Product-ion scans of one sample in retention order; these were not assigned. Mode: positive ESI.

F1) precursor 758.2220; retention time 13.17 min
m/z 149.0444   566 / 167.0552   235 / 221.0845   273 / 225.0430   292 / 239.0946   201 / 281.0513   424 / 285.0098   201 / 299.0616   999 / 344.9760   376 / 359.0281   609.

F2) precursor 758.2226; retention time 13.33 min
m/z 149.0444   646 / 167.0551   251 / 221.0844   349 / 225.0429   319 / 239.0951   244 / 281.0514   460 / 285.0104   225 / 299.0620   999 / 344.9765   402 / 359.0284   786.

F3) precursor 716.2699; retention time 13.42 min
m/z 89.0607   131 / 133.0872   40 / 483.1691   53 / 527.1642   462 / 539.2012   844 / 585.2438   999 / 628.2264   267 / 657.2654   378.

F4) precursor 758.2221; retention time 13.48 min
m/z 149.0443   564 / 167.0551   258 / 221.0842   273 / 225.0428   316 / 239.0945   244 / 281.0512   444 / 299.0616   999 / 341.0174   205 / 344.9757   370 / 359.0278   627.

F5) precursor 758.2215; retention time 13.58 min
m/z 91.0571   326 / 149.0447   836 / 167.0554   362 / 225.0432   321 / 281.0518   462 / 299.0622   999 / 300.0622   472 / 301.0603   577 / 359.0284   486 / 361.0262   477.

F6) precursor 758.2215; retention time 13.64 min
m/z 149.0446   549 / 167.0553   234 / 221.0844   256 / 225.0428   300 / 239.0948   225 / 281.0511   468 / 299.0615   999 / 341.0171   245 / 344.9756   387 / 359.0275   681.

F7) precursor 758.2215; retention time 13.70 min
m/z 149.0448   573 / 167.0555   271 / 221.0847   269 / 225.0432   340 / 239.0951   260 / 281.0517   464 / 299.0620   999 / 341.0179   231 / 344.9762   404 / 359.0282   683.

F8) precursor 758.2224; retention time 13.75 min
m/z 149.0446   549 / 167.0551   223 / 221.0842   270 / 225.0427   304 / 239.0947   225 / 281.0510   462 / 299.0615   999 / 341.0171   235 / 344.9755   372 / 359.0274   640.

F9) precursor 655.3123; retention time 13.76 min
m/z 559.2689   310 / 561.2845   744 / 563.2639   531 / 564.2726   999 / 577.2787   216 / 578.2866   221 / 580.2629   241 / 593.3110   306 / 608.2585   196 / 619.2913   581.

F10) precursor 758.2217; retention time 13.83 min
m/z 149.0449   584 / 167.0555   217 / 221.0847   284 / 225.0432   303 / 239.0952   236 / 281.0517   444 / 299.0619   999 / 341.0178   256 / 344.9762   366 / 359.0280   600.

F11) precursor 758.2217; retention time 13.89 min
m/z 149.0446   572 / 167.0552   265 / 221.0843   318 / 225.0428   321 / 239.0947   237 / 281.0511   431 / 299.0615   999 / 341.0172   245 / 344.9754   357 / 359.0273   600.

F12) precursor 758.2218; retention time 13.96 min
m/z 149.0447   586 / 167.0553   237 / 221.0844   285 / 225.0429   299 / 239.0950   210 / 281.0510   479 / 299.0616   999 / 341.0174   240 / 344.9759   360 / 359.0278   639.

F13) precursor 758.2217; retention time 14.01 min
m/z 149.0449   593 / 167.0556   256 / 221.0846   311 / 225.0432   286 / 239.0953   231 / 281.0518   452 / 299.0620   999 / 341.0178   240 / 344.9763   409 / 359.0282   665.

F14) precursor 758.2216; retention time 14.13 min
m/z 149.0447   572 / 167.0554   259 / 221.0845   302 / 225.0429   325 / 239.0951   240 / 281.0513   459 / 299.0617   999 / 341.0176   225 / 344.9758   377 / 359.0277   666.

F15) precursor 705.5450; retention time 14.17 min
m/z 87.0444   94 / 89.0607   999 / 90.0641   248 / 133.0878   359 / 134.0902   92 / 178.9841   55 / 420.4402   61 / 475.2126   59.

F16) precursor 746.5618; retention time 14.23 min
m/z 87.0450   135 / 89.0606   999 / 133.0876   445 / 177.1148   52.

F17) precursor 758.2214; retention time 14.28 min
m/z 91.0572   447 / 149.0449   989 / 167.0555   446 / 281.0520   516 / 282.0523   467 / 299.0624   999 / 300.0632   793 / 301.0602   813 / 360.0292   508 / 361.0265   546.

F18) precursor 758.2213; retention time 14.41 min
m/z 149.0448   563 / 167.0555   235 / 221.0847   269 / 225.0432   304 / 239.0951   229 / 281.0515   460 / 299.0618   999 / 341.0177   225 / 344.9760   318 / 359.0280   638.

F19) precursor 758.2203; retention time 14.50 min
m/z 149.0446   546 / 167.0553   254 / 221.0843   295 / 225.0429   302 / 239.0948   229 / 281.0511   458 / 299.0615   999 / 341.0174   238 / 344.9756   372 / 359.0275   635.

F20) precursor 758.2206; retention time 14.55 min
m/z 149.0447   590 / 167.0553   236 / 221.0843   281 / 225.0429   319 / 239.0949   230 / 281.0511   469 / 299.0615   999 / 341.0173   236 / 344.9756   374 / 359.0275   651.

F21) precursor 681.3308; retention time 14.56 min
m/z 86.0964   77 / 124.9996   37 / 184.0733   999 / 185.0761   126 / 496.2685   35 / 503.2458   54 / 549.2820   66 / 593.2758   143.

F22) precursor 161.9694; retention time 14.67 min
m/z 73.0285   488 / 89.1199   166 / 127.0188   999 / 146.0971   595 / 147.0877   831 / 147.1046   327.

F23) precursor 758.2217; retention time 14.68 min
m/z 149.0448   549 / 167.0555   229 / 221.0846   284 / 225.0431   317 / 239.0952   219 / 281.0516   487 / 299.0618   999 / 341.0177   234 / 344.9760   359 / 359.0280   612.

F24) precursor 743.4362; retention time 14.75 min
m/z 93.0712   71 / 95.0868   63 / 109.1020   56 / 243.0885   82 / 247.1350   132 / 417.5102   54 / 465.2200   999 / 518.9792   51 / 519.3041   790 / 686.4396   52.

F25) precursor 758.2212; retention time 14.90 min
m/z 149.0449   562 / 167.0555   254 / 221.0847   286 / 225.0431   308 / 239.0953   231 / 281.0515   475 / 299.0619   999 / 341.0179   223 / 344.9760   381 / 359.0280   671.

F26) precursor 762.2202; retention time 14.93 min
m/z 89.0600   366 / 149.0457   835 / 151.0425   375 / 167.0566   377 / 283.0518   441 / 299.0641   777 / 300.0648   546 / 301.0622   999 / 346.9775   392 / 361.0287   614.

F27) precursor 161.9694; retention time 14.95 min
m/z 105.0641   310 / 105.9930   278 / 127.0185   999 / 146.0967   668 / 147.0876   746 / 147.1048   536.

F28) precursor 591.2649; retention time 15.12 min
m/z 288.8143   24 / 338.7735   20 / 448.2656   21 / 458.8871   19 / 473.2268   28 / 487.2483   116 / 510.6843   20 / 531.2388   328 / 532.2469   103 / 591.2603   999.

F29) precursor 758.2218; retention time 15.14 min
m/z 149.0447   566 / 167.0553   243 / 221.0844   282 / 225.0430   305 / 239.0949   246 / 281.0512   473 / 299.0616   999 / 341.0175   243 / 344.9757   383 / 359.0276   656.

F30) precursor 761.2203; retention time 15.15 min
m/z 91.0571   443 / 149.0447   999 / 167.0554   476 / 225.0431   483 / 299.0620   985 / 300.0628   825 / 301.0600   873 / 359.0286   488 / 360.0286   593 / 361.0264   645.

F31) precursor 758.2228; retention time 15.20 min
m/z 149.0448   579 / 167.0554   250 / 221.0845   280 / 225.0431   320 / 239.0951   242 / 281.0514   458 / 299.0617   999 / 341.0176   247 / 344.9758   369 / 359.0278   690.

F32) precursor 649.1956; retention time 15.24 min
m/z 487.1062   111 / 488.1120   52 / 489.1576   999 / 515.1379   51 / 516.1407   297 / 517.1491   104 / 532.1753   160 / 561.1774   48 / 589.1731   780 / 620.1562   45.

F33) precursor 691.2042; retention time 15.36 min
m/z 475.1427   752 / 502.1292   69 / 503.1370   602 / 529.1072   72 / 530.1208   587 / 531.1321   255 / 543.1331   302 / 603.1904   241 / 616.1555   71 / 631.1844   999.

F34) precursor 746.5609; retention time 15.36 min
m/z 87.0450   102 / 89.0607   999 / 131.0718   39 / 133.0876   466 / 177.1142   38.

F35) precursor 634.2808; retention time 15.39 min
m/z 441.1678   57 / 473.1965   699 / 474.2040   128 / 475.2118   113 / 501.1982   120 / 533.2184   696 / 547.2358   83 / 574.2539   157 / 575.2648   999 / 602.2501   157.

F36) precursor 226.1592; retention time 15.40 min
m/z 57.9350   85 / 75.9455   84 / 98.9616   660 / 99.9695   672 / 114.9566   272 / 115.9645   224 / 116.9724   578 / 117.9801   999 / 139.9886   150 / 226.1606   464.

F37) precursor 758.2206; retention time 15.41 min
m/z 149.0447   537 / 167.0553   236 / 221.0844   280 / 225.0429   299 / 239.0949   218 / 281.0513   452 / 299.0616   999 / 341.0173   220 / 344.9756   360 / 359.0276   629.

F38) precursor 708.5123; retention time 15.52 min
m/z 383.1456   54 / 439.2101   342 / 495.2731   999 / 551.3369   329 / 607.3967   55 / 708.5047   144.

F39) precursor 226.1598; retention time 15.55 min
m/z 75.9450   98 / 98.9610   714 / 99.9688   641 / 114.9560   275 / 115.9637   246 / 116.9716   633 / 117.9794   999 / 124.0752   108 / 139.9875   180 / 226.1590   666.

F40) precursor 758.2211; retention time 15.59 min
m/z 149.0449   567 / 167.0555   240 / 221.0847   291 / 225.0432   306 / 239.0953   232 / 281.0517   496 / 299.0619   999 / 341.0178   227 / 344.9760   368 / 359.0280   645.

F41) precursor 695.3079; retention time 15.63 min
m/z 507.2419   483 / 535.2730   130 / 561.2513   104 / 579.2698   318 / 589.2473   251 / 593.2786   168 / 606.2507   185 / 607.2906   204 / 608.3019   999 / 635.2892   259.

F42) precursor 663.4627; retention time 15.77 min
m/z 327.0787   52 / 366.0090   28 / 383.1425   149 / 439.2062   470 / 495.2686   872 / 551.3339   88 / 663.4679   999.

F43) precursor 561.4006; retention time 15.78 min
m/z 106.9822   63 / 183.9275   53 / 295.3102   127 / 323.3416   90 / 373.4063   79 / 432.1150   62 / 561.3964   999.

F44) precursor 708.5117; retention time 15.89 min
m/z 383.1465   53 / 439.2100   258 / 495.2732   999 / 551.3369   324 / 607.3988   67 / 708.5052   91.

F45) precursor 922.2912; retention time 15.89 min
m/z 149.0446   302 / 223.0638   164 / 225.0429   226 / 268.9783   311 / 281.0512   273 / 285.0100   999 / 299.0620   707 / 341.0182   296 / 355.0697   811 / 359.0283   847.

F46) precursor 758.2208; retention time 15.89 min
m/z 149.0448   584 / 167.0555   242 / 221.0846   290 / 225.0431   310 / 239.0952   232 / 281.0516   443 / 285.0100   215 / 299.0618   999 / 344.9760   359 / 359.0280   640.

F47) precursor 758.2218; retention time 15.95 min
m/z 149.0447   553 / 167.0554   252 / 221.0845   271 / 225.0430   318 / 239.0950   234 / 281.0514   434 / 299.0616   999 / 341.0176   214 / 344.9757   355 / 359.0277   638.

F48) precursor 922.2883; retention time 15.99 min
m/z 149.0445   306 / 225.0427   323 / 281.0515   287 / 285.0098   999 / 286.0102   362 / 299.0619   616 / 355.0695   610 / 356.0704   396 / 359.0280   637 / 360.0283   320.

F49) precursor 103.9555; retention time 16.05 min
m/z 58.0649   285 / 59.0727   78 / 60.0805   999 / 62.9288   384.

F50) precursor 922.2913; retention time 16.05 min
m/z 149.0447   239 / 223.0638   130 / 225.0431   270 / 268.9785   273 / 281.0516   271 / 285.0099   999 / 299.0619   644 / 341.0179   212 / 355.0694   753 / 359.0280   809.

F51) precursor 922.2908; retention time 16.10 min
m/z 149.0447   262 / 223.0637   153 / 225.0430   244 / 268.9782   299 / 281.0514   311 / 285.0098   999 / 299.0617   646 / 341.0176   265 / 355.0691   784 / 359.0276   796.

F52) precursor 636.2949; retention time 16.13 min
m/z 421.2346   155 / 476.2163   340 / 478.2318   187 / 503.2414   226 / 504.2469   418 / 549.2847   128 / 550.2886   725 / 559.2701   999 / 578.2841   260 / 587.2645   196.

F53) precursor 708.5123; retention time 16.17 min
m/z 89.0607   70 / 133.0879   37 / 383.1468   52 / 439.2101   282 / 495.2730   999 / 551.3367   341 / 607.3987   48 / 708.5034   98.

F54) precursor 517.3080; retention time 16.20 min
m/z 171.0215   186 / 180.8362   45 / 199.0163   134 / 227.0832   43 / 255.0789   131 / 293.0595   452 / 349.1214   999 / 377.1912   57 / 405.1851   773.

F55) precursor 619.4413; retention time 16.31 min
m/z 133.0081   34 / 390.7772   32 / 473.2345   56 / 474.2348   36 / 559.2708   230 / 560.2728   60 / 587.2639   45 / 591.2581   127 / 610.8913   33 / 619.4377   999.

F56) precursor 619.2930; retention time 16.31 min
m/z 138.9016   67 / 146.9802   71 / 197.9635   61 / 234.8402   62 / 486.1338   64 / 487.2488   133 / 559.2750   344 / 560.2789   207 / 591.2621   199 / 619.2958   999.

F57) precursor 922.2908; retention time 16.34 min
m/z 149.0449   228 / 223.0639   139 / 225.0431   262 / 268.9785   269 / 281.0515   285 / 285.0098   999 / 299.0618   631 / 341.0175   268 / 355.0692   706 / 359.0278   737.

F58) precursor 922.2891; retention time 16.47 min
m/z 149.0449   238 / 223.0641   133 / 225.0432   251 / 268.9786   280 / 281.0518   284 / 285.0100   999 / 299.0620   674 / 341.0180   262 / 355.0696   727 / 359.0281   782.

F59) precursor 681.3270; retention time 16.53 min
m/z 440.2042   118 / 493.2599   194 / 495.2648   283 / 496.2702   541 / 552.3345   256 / 565.2799   248 / 575.2642   111 / 579.2903   114 / 593.3084   125 / 594.3178   999.

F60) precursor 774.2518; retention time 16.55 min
m/z 91.0571   301 / 149.0449   190 / 225.0426   265 / 268.9788   218 / 281.0518   259 / 285.0099   999 / 299.0623   530 / 341.0176   256 / 355.0698   807 / 359.0282   672.

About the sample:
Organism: Piper nigrum
Study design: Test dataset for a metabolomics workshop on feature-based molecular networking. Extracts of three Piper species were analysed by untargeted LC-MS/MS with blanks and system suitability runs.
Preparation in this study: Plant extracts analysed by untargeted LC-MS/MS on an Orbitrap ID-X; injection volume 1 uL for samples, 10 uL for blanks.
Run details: method: Orbitrap ID-X, LC-MS/MS
Project: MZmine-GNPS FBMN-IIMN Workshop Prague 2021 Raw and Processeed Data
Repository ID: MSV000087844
